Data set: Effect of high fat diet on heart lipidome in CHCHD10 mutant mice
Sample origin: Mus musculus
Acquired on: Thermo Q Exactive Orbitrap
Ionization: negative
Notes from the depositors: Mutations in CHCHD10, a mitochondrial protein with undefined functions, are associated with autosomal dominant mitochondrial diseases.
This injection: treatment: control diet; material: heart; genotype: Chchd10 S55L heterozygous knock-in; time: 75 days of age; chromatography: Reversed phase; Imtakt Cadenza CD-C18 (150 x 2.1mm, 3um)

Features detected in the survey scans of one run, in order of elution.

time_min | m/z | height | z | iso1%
10.52 | 508.357 | 7.4e4 | 1 | 37
10.60 | 865.504 | 4.0e5 | 1 | 52
10.60 | 791.489 | 4.9e4 | - | -
10.84 | 606.381 | 1.1e5 | 1 | 29
10.87 | 632.396 | 1.3e5 | 1 | 35
10.87 | 605.377 | 4.8e4 | - | -
10.89 | 767.489 | 2.2e5 | 1 | 48
10.93 | 590.447 | 5.4e4 | 1 | 41
10.95 | 791.489 | 8.1e4 | 1 | 50
11.05 | 841.504 | 3.6e5 | 1 | 51
11.05 | 909.492 | 4.9e4 | 1 | 60
11.09 | 911.463 | 8.9e4 | 2 | 88
11.18 | 624.426 | 7.2e4 | 1 | 35
11.22 | 605.407 | 1.8e5 | 1 | 38
11.24 | 590.447 | 1.2e5 | 1 | 33
11.24 | 867.520 | 6.3e4 | 1 | 48
11.38 | 717.473 | 4.4e4 | - | -
11.40 | 902.482 | 5.3e4 | 1 | 41
11.42 | 945.489 | 2.3e5 | 1 | 48
11.42 | 885.492 | 1.1e5 | 1 | 51
11.46 | 1013.477 | 5.5e4 | 1 | 50
11.57 | 602.447 | 2.5e5 | 1 | 36
11.69 | 560.436 | 1.1e5 | 1 | 31
11.78 | 743.488 | 5.7e5 | 1 | 51
11.78 | 811.476 | 7.5e4 | 1 | 50
11.78 | 899.531 | 4.4e4 | - | -
11.90 | 793.504 | 4.3e5 | 1 | 45
11.90 | 867.520 | 2.8e5 | 1 | 58
11.92 | 876.481 | 1.5e5 | 1 | 61
11.92 | 927.539 | 1.2e5 | 1 | 47
11.92 | 944.468 | 6.7e4 | 1 | 50
11.92 | 939.480 | 6.0e4 | 1 | 57
11.92 | 861.491 | 5.7e4 | 1 | 58
11.94 | 961.458 | 4.3e4 | 1 | 52
11.96 | 881.520 | 1.3e5 | 1 | 46
11.96 | 672.450 | 8.9e4 | 1 | 37
11.96 | 843.519 | 7.8e4 | 1 | 50
11.96 | 689.441 | 6.0e4 | 1 | 39
12.00 | 949.522 | 1.3e5 | 1 | 57
12.02 | 829.490 | 5.5e4 | - | -
